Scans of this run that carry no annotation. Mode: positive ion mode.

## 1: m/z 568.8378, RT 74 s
{"ms2": [[230.117, 100], [226.121, 61], [468.245, 57], [339.207, 47], [213.089, 24], [469.249, 18], [227.120, 14], [284.127, 13], [340.206, 12], [231.117, 12], [243.138, 11], [198.125, 11], [353.188, 10], [440.250, 9]]}

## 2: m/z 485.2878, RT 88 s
{"ms2": [[412.284, 100], [337.256, 51], [413.277, 38], [319.244, 33], [470.287, 33], [430.294, 13], [468.240, 12], [424.249, 10], [414.288, 9], [338.258, 8], [320.249, 8], [450.221, 7], [209.138, 6], [406.235, 6]]}

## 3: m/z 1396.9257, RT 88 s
{"ms2": [[466.317, 100], [412.286, 96], [430.296, 61], [448.305, 32], [467.320, 30], [931.627, 29], [413.288, 22], [431.298, 19], [932.630, 16], [337.254, 9], [449.309, 9], [933.630, 5], [468.321, 5], [338.255, 4]]}

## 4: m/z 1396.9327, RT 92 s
{"ms2": [[412.286, 100], [466.317, 88], [430.295, 79], [448.305, 35], [931.626, 31], [467.320, 28], [413.287, 24], [431.297, 18], [932.629, 15], [337.254, 10], [449.309, 10], [933.629, 5], [468.322, 5]]}

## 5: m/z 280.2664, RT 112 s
{"ms2": [[280.267, 100], [262.255, 16], [263.261, 3]]}

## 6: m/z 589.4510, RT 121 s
{"ms2": [[326.192, 100], [328.190, 38], [327.194, 17], [589.449, 9], [329.192, 5]]}

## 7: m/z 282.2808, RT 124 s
{"ms2": [[282.282, 100], [264.272, 30], [265.267, 8]]}

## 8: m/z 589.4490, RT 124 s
{"ms2": [[326.191, 100], [328.189, 55], [327.198, 18], [589.451, 8], [264.266, 5], [329.193, 5]]}

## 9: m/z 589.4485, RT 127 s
{"ms2": [[326.190, 100], [328.189, 36], [327.193, 21], [589.443, 8]]}

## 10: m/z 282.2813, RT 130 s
{"ms2": [[282.282, 100], [264.272, 31], [265.273, 3]]}

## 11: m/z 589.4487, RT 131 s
{"ms2": [[326.193, 100], [328.193, 35], [327.197, 29], [589.452, 9], [329.189, 4]]}

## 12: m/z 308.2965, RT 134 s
{"ms2": [[308.297, 100], [290.284, 15], [291.286, 4]]}

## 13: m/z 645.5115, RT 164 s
{"ms2": [[354.221, 100], [356.223, 46], [355.226, 32], [357.227, 5]]}

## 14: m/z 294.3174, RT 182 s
{"ms2": [[294.319, 100], [292.303, 18]]}

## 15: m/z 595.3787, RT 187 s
{"ms2": [[595.382, 100], [318.244, 12], [301.146, 6], [509.270, 4]]}

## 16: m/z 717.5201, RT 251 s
{"ms2": [[575.502, 100], [576.507, 34], [577.512, 27], [578.517, 7], [280.267, 7], [339.286, 6], [550.490, 5]]}

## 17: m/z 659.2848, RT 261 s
{"ms2": [[659.288, 100], [323.185, 11], [267.129, 10], [657.383, 9], [527.303, 6], [471.238, 6], [415.185, 4]]}

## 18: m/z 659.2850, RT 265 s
{"ms2": [[659.288, 100], [657.378, 7]]}

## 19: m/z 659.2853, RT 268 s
{"ms2": [[659.287, 100], [657.381, 7], [348.286, 4], [656.385, 4]]}

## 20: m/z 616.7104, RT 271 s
{"ms2": [[616.712, 100], [614.341, 5], [311.298, 4], [613.344, 4], [615.051, 4]]}

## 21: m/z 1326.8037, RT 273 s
{"ms2": [[549.487, 100], [550.488, 45], [690.509, 18], [551.496, 11], [691.509, 9], [692.513, 5]]}

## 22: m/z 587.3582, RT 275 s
{"ms2": [[587.360, 100], [311.299, 6]]}

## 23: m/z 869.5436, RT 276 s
{"ms2": [[869.547, 100], [734.455, 6], [312.294, 4]]}

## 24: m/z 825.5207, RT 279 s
{"ms2": [[825.519, 100], [311.296, 6], [312.295, 3]]}

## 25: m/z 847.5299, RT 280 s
{"ms2": [[847.531, 100], [311.293, 5]]}

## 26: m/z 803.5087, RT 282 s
{"ms2": [[803.503, 100], [311.295, 7], [801.444, 2]]}

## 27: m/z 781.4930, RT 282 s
{"ms2": [[781.493, 100], [311.296, 6], [312.299, 3], [779.495, 2], [778.501, 2]]}

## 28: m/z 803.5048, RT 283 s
{"ms2": [[803.504, 100], [311.299, 6]]}

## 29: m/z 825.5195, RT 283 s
{"ms2": [[825.521, 100], [311.302, 7]]}

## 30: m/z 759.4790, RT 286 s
{"ms2": [[759.480, 100], [311.296, 6]]}

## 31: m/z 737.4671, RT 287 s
{"ms2": [[737.466, 100], [734.470, 6], [563.501, 5], [311.297, 5], [735.475, 3], [312.296, 3], [575.504, 3], [564.497, 3], [597.478, 2], [695.460, 2], [576.501, 2]]}

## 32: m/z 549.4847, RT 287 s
{"ms2": [[489.312, 100], [377.198, 40], [490.324, 39], [546.371, 35], [437.216, 32], [311.298, 26], [265.070, 20]]}

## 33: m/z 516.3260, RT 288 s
{"ms2": [[516.328, 100], [456.309, 13], [404.203, 12], [248.133, 12], [266.143, 7], [457.316, 6], [202.122, 4], [344.183, 4]]}

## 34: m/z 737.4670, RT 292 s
{"ms2": [[737.464, 100], [734.467, 16], [563.507, 16], [311.296, 15], [735.472, 10], [695.462, 9], [575.504, 9], [597.489, 7], [564.504, 6], [576.506, 5], [598.491, 5], [413.206, 5], [696.469, 5]]}

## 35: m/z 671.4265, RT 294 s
{"ms2": [[671.425, 100], [311.297, 11]]}

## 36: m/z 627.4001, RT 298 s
{"ms2": [[627.398, 100], [311.298, 4]]}

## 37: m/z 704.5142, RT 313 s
{"ms2": [[547.471, 100], [563.500, 78], [564.504, 32], [548.473, 30], [701.939, 11], [701.407, 10], [565.511, 9], [278.245, 8], [313.279, 7], [702.413, 6], [561.494, 6], [309.244, 5], [660.295, 5]]}

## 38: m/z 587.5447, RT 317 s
{"ms2": [[587.545, 100], [584.371, 5], [278.288, 5]]}

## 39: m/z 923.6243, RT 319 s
{"ms2": [[922.011, 100], [923.624, 27], [789.991, 9], [677.976, 6], [921.580, 4]]}

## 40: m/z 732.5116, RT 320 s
{"ms2": [[573.486, 100], [589.483, 42], [574.488, 41], [590.486, 15], [730.461, 14], [563.501, 11], [729.458, 10], [279.237, 9], [730.962, 8], [729.959, 7], [575.491, 7], [729.001, 6], [591.507, 5], [549.482, 5]]}

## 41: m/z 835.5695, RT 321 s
{"ms2": [[835.573, 100], [834.017, 12], [833.512, 11], [832.500, 8], [832.867, 6], [833.013, 4], [833.209, 4], [311.305, 4]]}

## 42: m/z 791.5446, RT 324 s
{"ms2": [[791.548, 100], [789.488, 17], [789.992, 15], [789.186, 6], [788.471, 4]]}

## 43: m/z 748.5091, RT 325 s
{"ms2": [[573.483, 100], [745.958, 54], [745.458, 39], [746.466, 39], [574.483, 34], [575.503, 25], [493.395, 20], [577.510, 19]]}

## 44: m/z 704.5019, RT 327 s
{"ms2": [[563.487, 100], [704.500, 57], [564.488, 42], [547.476, 15], [565.497, 11], [701.414, 11], [313.276, 10], [702.415, 10], [701.936, 9], [561.479, 7], [548.475, 6], [700.930, 5], [251.205, 5]]}

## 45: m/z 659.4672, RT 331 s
{"ms2": [[659.468, 100], [657.375, 13], [657.904, 3], [656.386, 2]]}

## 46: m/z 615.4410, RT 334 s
{"ms2": [[615.442, 100], [613.345, 11], [612.373, 3]]}

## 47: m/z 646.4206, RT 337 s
{"ms2": [[646.426, 100], [644.411, 43], [586.408, 18], [584.391, 9], [474.284, 9], [256.135, 7], [223.102, 6], [475.279, 6], [472.268, 6], [234.151, 6], [535.296, 5], [534.302, 5], [280.160, 5], [262.142, 5]]}

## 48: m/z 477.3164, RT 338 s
{"ms2": [[477.317, 100], [365.192, 24], [366.202, 4], [475.323, 3]]}

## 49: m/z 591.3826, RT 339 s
{"ms2": [[591.384, 100], [479.261, 14], [588.546, 12], [587.545, 5], [589.549, 5], [480.259, 3], [589.414, 3], [461.241, 2]]}

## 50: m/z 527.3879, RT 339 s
{"ms2": [[527.388, 100], [525.289, 20], [266.259, 3]]}

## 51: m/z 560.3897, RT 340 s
{"ms2": [[560.390, 100], [558.373, 63], [500.373, 10], [446.250, 10], [448.264, 9], [388.244, 6], [197.083, 5], [501.376, 4], [305.175, 4], [557.370, 3], [336.140, 3], [276.127, 3], [276.272, 3], [498.346, 3]]}

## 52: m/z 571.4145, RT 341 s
{"ms2": [[571.416, 100], [569.313, 32], [304.307, 6], [253.073, 4]]}

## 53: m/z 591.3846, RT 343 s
{"ms2": [[591.381, 100], [588.544, 21], [311.292, 8], [479.261, 8], [588.018, 8], [587.540, 8], [588.421, 7]]}

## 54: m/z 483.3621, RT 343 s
{"ms2": [[483.362, 100], [481.260, 37]]}

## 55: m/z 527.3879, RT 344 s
{"ms2": [[527.390, 100], [525.287, 58], [264.263, 7], [525.833, 6]]}

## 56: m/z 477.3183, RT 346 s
{"ms2": [[477.317, 100], [365.193, 18], [417.296, 16], [171.069, 10], [418.299, 6], [305.173, 5], [474.356, 5], [366.194, 3], [362.227, 3], [475.350, 2], [153.058, 2], [306.177, 2]]}

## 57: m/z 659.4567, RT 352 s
{"ms2": [[659.456, 100], [657.375, 49], [266.285, 14], [486.284, 14], [599.419, 13], [292.155, 11], [519.440, 10], [538.385, 10], [274.147, 10], [598.411, 9], [246.154, 7], [374.158, 7], [546.297, 6], [267.282, 5]]}

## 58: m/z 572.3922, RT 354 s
{"ms2": [[572.392, 100], [460.264, 14], [569.316, 13], [266.140, 10], [248.128, 8], [512.369, 8], [400.250, 7], [570.319, 6], [202.124, 4], [513.367, 4], [461.269, 4], [288.122, 3], [317.167, 2], [348.141, 2]]}

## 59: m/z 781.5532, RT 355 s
{"ms2": [[413.266, 100], [391.281, 81], [414.269, 25], [392.286, 17], [301.146, 7]]}

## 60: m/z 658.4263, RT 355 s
{"ms2": [[658.425, 100], [598.402, 10], [292.158, 9], [486.278, 8], [228.139, 6], [246.151, 5], [599.413, 5], [274.148, 5], [426.261, 5], [374.159, 4], [487.283, 3], [229.126, 3], [256.132, 2], [656.420, 2]]}

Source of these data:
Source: Pseudomonas fluorescens
Acquired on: micrOTOF-Q II
Material: bacterial culture extract
Method: micrOTOF-Q II
Dataset: 370 UK Pseudomonas
Keywords: Pseudomonas, specialized metabolites, natural products
